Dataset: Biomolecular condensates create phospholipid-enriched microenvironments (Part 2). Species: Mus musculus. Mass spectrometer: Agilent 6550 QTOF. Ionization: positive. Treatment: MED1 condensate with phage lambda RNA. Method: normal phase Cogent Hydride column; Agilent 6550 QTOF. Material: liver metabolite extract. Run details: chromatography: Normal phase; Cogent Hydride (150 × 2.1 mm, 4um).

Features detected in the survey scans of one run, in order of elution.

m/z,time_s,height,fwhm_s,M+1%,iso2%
323.3,88,2.2e4,10,-,-
345.1,88,1.6e4,19,-,-
511.2,89,3.6e4,5,-,-
295.2,89,3.5e4,20,-,-
267.2,89,3.5e4,22,-,-
281.2,89,2.9e4,4,-,-
170.2,89,1.7e4,7,-,-
360.3,89,1.6e4,4,-,-
649.7,89,1.5e4,5,-,-
316.2,89,1.4e4,13,-,-
326.3,90,3.2e4,3,-,-
333.3,90,3.2e4,3,-,-
216.2,90,3.2e4,9,-,-
267.2,90,3.1e4,12,-,-
279.2,90,2.1e4,4,-,-
619.6,90,2.0e4,5,-,-
212.2,90,1.9e4,4,-,-
518.3,90,1.6e4,5,-,-
93.1,90,1.2e4,8,-,-
195.1,91,3.8e4,6,-,-
283.2,91,3.7e4,6,-,-
272.2,91,3.0e4,8,-,-
554.3,91,2.8e4,4,-,-
186.1,91,2.7e4,7,-,-
121.1,91,2.6e4,7,-,-
142.1,91,2.2e4,8,-,-
135.1,91,2.2e4,7,-,-
278.2,91,2.1e4,6,-,-
125.1,91,2.0e4,10,-,-
215.2,91,2.0e4,12,-,-
107.1,91,1.8e4,12,-,-
410.3,91,1.8e4,4,-,-
364.3,91,1.7e4,5,-,-
184.2,91,1.7e4,6,-,-
194.2,91,1.6e4,5,-,-
184.1,91,1.6e4,4,-,-
171.1,91,1.5e4,5,-,-
375.3,91,1.5e4,6,-,-
202.1,91,1.4e4,9,-,-
436.3,91,1.4e4,4,-,-
412.4,92,3.0e4,9,-,-
319.3,92,2.9e4,7,-,-
155.1,92,2.6e4,20,-,-
274.2,92,2.3e4,14,-,-
332.3,92,2.3e4,5,-,-
464.4,92,2.2e4,4,-,-
119.1,92,1.7e4,13,-,-
398.4,92,1.7e4,11,-,-
348.2,92,1.6e4,10,-,-
301.2,92,1.6e4,12,-,-
122.1,92,1.6e4,13,-,-
177.1,92,1.5e4,14,-,-
288.2,92,1.4e4,6,-,-
165.1,92,1.4e4,11,-,-
426.4,92,1.2e4,10,-,-
147.1,92,1.1e4,7,-,-
361.3,92,1.0e4,6,-,-
237.2,93,2.5e4,12,-,-
414.3,93,2.2e4,7,-,-
123.1,93,2.2e4,22,-,-
318.2,93,2.1e4,12,-,-
301.2,93,2.1e4,13,-,-
281.2,93,2.1e4,11,-,-
329.2,93,1.7e4,9,-,-
322.3,93,1.6e4,7,-,-
185.1,93,1.6e4,13,-,-
392.3,93,1.4e4,9,-,-
474.3,93,1.4e4,6,-,-
323.3,93,1.1e4,7,-,-
167.1,93,1.0e4,9,-,-
239.2,94,3.5e4,10,-,-
303.2,94,3.5e4,8,-,-
433.3,94,3.4e4,7,-,-
356.3,94,3.4e4,11,-,-
290.2,94,3.1e4,7,-,-
279.2,94,2.9e4,11,-,-
253.2,94,2.7e4,21,-,-
191.2,94,2.7e4,8,-,-
238.2,94,2.5e4,5,-,-
167.1,94,2.5e4,13,-,-
383.3,94,2.4e4,58,-,-
251.2,94,2.2e4,6,-,-
384.3,94,2.1e4,12,-,-
135.1,94,2.0e4,12,-,-
383.3,94,1.9e4,13,-,-
171.1,94,1.9e4,12,-,-
115.1,94,1.8e4,14,-,-
427.3,94,1.7e4,9,-,-
320.2,94,1.6e4,9,-,-
428.4,94,1.6e4,11,-,-
265.2,94,1.5e4,9,-,-
207.1,94,1.5e4,12,-,-
429.3,94,1.5e4,12,-,-
101.1,94,1.5e4,11,-,-
430.4,94,1.4e4,12,-,-
259.2,94,1.4e4,11,-,-
333.1,94,1.3e4,8,-,-
471.3,94,1.3e4,11,-,-
145.1,94,1.3e4,11,-,-
332.2,94,1.3e4,8,-,-
277.2,94,1.3e4,12,-,-
153.1,94,1.3e4,9,-,-
442.4,94,1.3e4,6,-,-
426.4,94,1.0e4,11,-,-
265.1,94,9.7e3,14,-,-
314.3,95,3.9e4,7,-,-
327.3,95,3.5e4,9,-,-
342.3,95,3.4e4,12,-,-
270.2,95,3.3e4,6,-,-
328.3,95,3.3e4,6,-,-
408.4,95,3.2e4,7,32,-
324.3,95,3.2e4,7,-,-
263.2,95,3.1e4,15,-,-
223.2,95,3.0e4,12,-,-
315.2,95,3.0e4,56,-,-
328.3,95,2.9e4,13,-,-
278.2,95,2.7e4,8,-,-
295.2,95,2.7e4,15,-,-
225.2,95,2.7e4,8,-,-
215.1,95,2.7e4,12,-,-
137.1,95,2.7e4,22,-,-
253.2,95,2.6e4,13,-,-
343.3,95,2.5e4,23,-,-
294.2,95,2.5e4,10,-,-
197.1,95,2.4e4,14,-,-
360.3,95,2.4e4,10,-,-
400.3,95,2.4e4,13,-,-
416.3,95,2.3e4,14,-,-
384.3,95,2.1e4,12,-,-
111.1,95,2.1e4,14,-,-
246.2,95,2.1e4,12,-,-
316.2,95,2.1e4,8,-,-
199.1,95,2.1e4,14,-,-
139.1,95,2.0e4,13,-,-
141.1,95,2.0e4,15,-,-
267.2,95,1.9e4,12,-,-
397.4,95,1.9e4,14,-,-
235.2,95,1.9e4,11,-,-
260.2,95,1.9e4,9,-,-
139.1,95,1.9e4,14,-,-
409.4,95,1.8e4,13,-,-
121.1,95,1.7e4,11,-,-
111.0,95,1.7e4,11,-,-
414.4,95,1.7e4,11,-,-
318.2,95,1.6e4,12,-,-
428.4,95,1.6e4,9,-,-
295.3,95,1.5e4,11,-,-
413.3,95,1.5e4,10,-,-
343.3,95,1.4e4,9,-,-
274.2,95,1.4e4,11,-,-
260.2,95,1.3e4,10,-,-
221.1,95,1.3e4,10,-,-
292.2,95,1.3e4,7,-,-
304.2,95,1.3e4,7,-,-
314.2,95,1.2e4,13,-,-
157.1,95,1.1e4,5,-,-
258.2,96,3.2e4,8,-,-
450.4,96,3.1e4,7,-,-
415.3,96,3.1e4,15,-,-
357.3,96,3.1e4,14,-,-
243.2,96,2.9e4,10,-,-
213.2,96,2.8e4,11,-,-
169.1,96,2.8e4,17,-,-
381.3,96,2.7e4,14,41,-
276.2,96,2.6e4,6,-,-
179.1,96,2.5e4,9,-,-
351.2,96,2.5e4,20,-,-
363.3,96,2.2e4,8,-,-
292.2,96,2.2e4,6,-,-
309.2,96,1.9e4,12,-,-
287.2,96,1.8e4,13,-,-
273.2,96,1.5e4,6,-,-
286.3,96,1.5e4,4,-,-
425.3,96,1.4e4,7,-,-
169.1,96,1.3e4,8,-,-
232.2,96,1.2e4,9,-,-
113.1,96,1.2e4,5,-,-
453.4,96,1.1e4,7,-,-
372.3,97,3.8e4,13,30,26
258.2,97,3.8e4,5,-,-
286.2,97,3.7e4,10,-,-
355.0,97,3.5e4,11,-,-
193.2,97,3.1e4,12,-,-
344.2,97,1.8e4,13,-,-
273.2,97,1.8e4,11,-,-
268.2,97,1.6e4,7,-,-
328.3,97,1.3e4,14,-,-
304.2,97,1.3e4,8,-,-
185.2,97,1.0e4,8,-,-
419.1,98,2.0e4,11,-,-
268.0,98,2.0e4,11,-,-
383.4,98,1.8e4,6,-,-
396.4,98,1.6e4,6,-,-
276.2,99,2.5e4,5,-,-
419.2,99,2.3e4,6,-,-
403.3,99,1.7e4,10,-,-
427.4,99,1.3e4,6,-,-
183.1,100,2.6e4,58,-,-
197.2,100,2.3e4,14,-,-
376.3,100,2.2e4,5,-,-
669.3,100,2.2e4,7,-,-
240.2,100,2.0e4,14,-,-
641.3,100,1.8e4,6,-,-
455.3,100,1.7e4,6,-,-
437.4,100,1.7e4,8,-,-
385.3,100,1.6e4,4,-,-
596.4,100,1.5e4,4,-,-
344.3,100,1.5e4,4,-,-
512.4,100,1.4e4,4,-,-
697.4,100,1.1e4,4,-,-
473.3,101,3.1e4,10,-,-
537.1,101,2.3e4,9,-,-
580.5,101,2.2e4,4,-,-
183.1,101,2.0e4,13,-,-
151.0,101,2.0e4,12,-,-
331.3,101,1.8e4,7,-,-
457.3,101,1.8e4,13,-,-
179.1,101,1.8e4,16,-,-
610.5,101,1.7e4,5,-,-
522.3,101,1.5e4,6,-,-
592.2,101,1.4e4,4,-,-
217.1,101,1.3e4,6,-,-
198.2,101,1.1e4,4,-,-
330.3,102,3.9e4,12,-,-
399.3,102,2.6e4,23,-,-
413.3,102,2.3e4,12,-,-
787.5,102,2.3e4,4,-,-
230.2,102,2.1e4,6,-,-
443.3,102,1.8e4,8,-,-
173.1,102,1.2e4,5,-,-
887.6,103,3.7e4,7,58,-
496.3,103,3.5e4,8,-,-
590.2,103,3.4e4,4,-,-
316.1,103,2.9e4,35,-,-
813.5,103,2.4e4,4,-,-
475.3,103,1.9e4,6,-,-
869.4,104,3.5e4,5,-,-
628.5,104,2.2e4,6,-,-
329.2,106,2.3e4,43,-,-
187.1,106,2.2e4,9,-,-
686.5,108,4.0e4,7,-,-
251.2,109,2.1e4,6,-,-
174.1,110,3.8e4,20,-,-
129.1,110,1.4e4,6,-,-
142.1,112,2.1e4,7,-,-
100.1,112,2.0e4,9,-,-
931.2,112,1.9e4,7,-,-
644.5,113,3.3e4,10,-,-
722.5,113,2.9e4,8,-,-
118.1,113,2.5e4,32,-,-
145.1,114,3.6e4,78,-,-
304.1,116,3.0e4,9,-,-
202.1,116,1.9e4,10,-,-
298.3,116,1.6e4,7,-,-
343.3,117,2.8e4,41,-,-
286.2,117,2.6e4,18,-,-
211.2,117,2.0e4,39,-,-
216.2,117,1.9e4,14,-,-
137.1,117,1.6e4,26,-,-
267.2,117,1.6e4,26,-,-
371.3,118,2.8e4,22,-,-
199.1,118,2.7e4,28,-,-
156.1,118,1.9e4,23,-,-
708.5,118,1.7e4,4,-,-
887.6,119,2.0e4,23,-,-
169.1,119,1.8e4,28,-,-
381.3,119,1.7e4,21,-,-
575.5,119,1.7e4,9,-,-
179.1,119,1.5e4,15,-,-
246.2,120,2.9e4,49,-,-
259.2,120,2.7e4,46,-,-
358.3,120,2.6e4,108,-,-
273.2,120,2.3e4,72,-,-
273.2,120,2.1e4,40,-,-
353.3,120,1.9e4,33,-,-
111.0,120,1.9e4,34,-,-
397.4,120,1.7e4,24,-,-
355.3,121,3.8e4,48,-,-
432.2,121,3.7e4,44,-,-
357.3,121,2.5e4,29,-,-
215.1,121,2.0e4,37,-,-
397.3,121,1.7e4,24,-,-
197.2,121,1.6e4,28,-,-
286.2,122,2.9e4,86,-,-
402.3,122,2.2e4,55,-,-
199.1,123,2.9e4,25,-,-
239.2,123,2.1e4,40,-,-
185.1,123,1.9e4,33,-,-
122.1,123,1.7e4,23,-,-
237.1,124,3.4e4,124,-,-
287.2,124,2.8e4,85,-,-
274.2,124,2.1e4,36,-,-
394.4,124,1.3e4,10,-,-
360.3,125,2.8e4,107,-,-
367.3,125,2.0e4,30,-,-
301.2,126,3.6e4,49,-,-
243.2,126,3.6e4,49,-,-
329.3,126,3.2e4,60,-,-
325.3,126,2.9e4,30,-,-
369.3,126,2.9e4,48,-,-
346.3,126,2.9e4,83,-,-
328.3,126,2.7e4,8,-,-
788.6,126,2.5e4,12,-,-
318.2,126,2.1e4,41,-,-
225.2,126,2.1e4,41,-,-
259.2,126,1.8e4,37,-,-
229.2,126,1.7e4,31,-,-
384.3,126,1.6e4,26,-,-
576.4,126,1.6e4,6,-,-
439.4,126,1.4e4,8,-,-
315.3,127,3.9e4,52,-,-
272.2,127,3.0e4,8,-,-
260.2,127,2.6e4,81,-,-
276.2,127,2.4e4,35,-,-
357.3,127,2.4e4,12,-,-
385.3,127,1.8e4,32,-,-
571.5,127,1.6e4,11,-,-
256.2,127,1.5e4,9,-,-
155.1,127,1.3e4,6,-,-
300.3,128,2.8e4,7,-,-
332.2,128,2.6e4,98,-,-
186.1,128,2.5e4,13,-,-
302.2,128,2.4e4,78,-,-
383.4,128,2.3e4,41,-,-
416.2,128,2.1e4,40,-,-
343.3,129,3.1e4,35,-,-
330.3,129,3.0e4,119,-,-
288.2,129,2.0e4,32,-,-
327.3,130,3.8e4,117,-,-
325.3,130,3.8e4,119,-,-
344.3,130,2.9e4,108,-,-
199.1,130,2.8e4,49,-,-
287.2,130,2.2e4,87,-,-
232.2,130,1.9e4,36,-,-
688.5,130,1.5e4,7,-,-
430.4,130,1.5e4,10,-,-
342.3,131,2.5e4,15,-,-
411.4,131,1.6e4,16,-,-
414.4,131,1.6e4,14,-,-
314.3,132,3.0e4,89,-,-
300.3,134,2.6e4,32,-,-
270.3,135,1.8e4,22,-,-
620.4,135,1.5e4,10,-,-
218.1,136,2.2e4,14,-,-
202.1,137,3.3e4,66,-,-
113.0,137,3.0e4,12,-,-
728.6,140,1.7e4,9,-,-
251.2,142,1.8e4,10,-,-
342.2,143,2.1e4,22,-,-
158.1,146,3.5e4,11,-,-
172.1,146,2.2e4,17,-,-
136.1,148,2.9e4,37,-,-
832.6,149,2.3e4,11,-,-
333.1,150,3.0e4,134,-,-
902.2,153,1.9e4,19,-,-
111.0,154,1.9e4,38,-,-
153.1,154,1.9e4,16,-,-
772.6,154,2.4e4,13,-,-
475.3,154,1.8e4,8,-,-
785.5,158,1.5e4,8,-,-
759.4,159,3.7e4,18,46,-
790.6,162,3.8e4,19,-,-
198.1,162,3.5e4,37,-,-
243.2,162,2.7e4,103,-,-
655.3,162,1.7e4,14,-,-
315.2,163,3.5e4,9,-,-
216.2,163,3.3e4,49,-,-
149.0,163,2.3e4,53,-,-
259.2,163,2.2e4,36,-,-
237.2,163,2.0e4,28,-,-
232.2,163,1.9e4,19,-,-
388.3,163,1.9e4,28,-,-
258.2,163,1.9e4,23,-,-
95.1,164,2.6e4,36,-,-
199.2,164,2.4e4,51,-,-
225.2,164,1.9e4,32,-,-
383.3,164,1.9e4,34,-,-
259.2,164,1.8e4,24,-,-
270.3,164,1.7e4,29,-,-
199.1,165,2.7e4,82,-,-
276.2,165,2.4e4,47,-,-
273.2,165,2.3e4,41,-,-
253.2,165,2.2e4,45,-,-
272.2,165,2.0e4,37,-,-
251.2,165,1.8e4,24,-,-
109.1,166,1.9e4,25,-,-
167.1,167,2.4e4,39,-,-
318.2,167,1.9e4,20,-,-
169.1,167,1.8e4,15,-,-
229.2,167,1.7e4,25,-,-
257.2,168,3.3e4,125,-,-
329.3,168,2.8e4,22,-,-
371.3,168,2.6e4,77,-,-
183.1,168,2.2e4,25,-,-
197.1,168,2.0e4,29,-,-
97.1,168,1.9e4,23,-,-
202.1,168,1.9e4,22,-,-
416.2,168,1.9e4,27,-,-
637.3,168,1.8e4,20,-,-
367.3,168,1.7e4,23,-,-
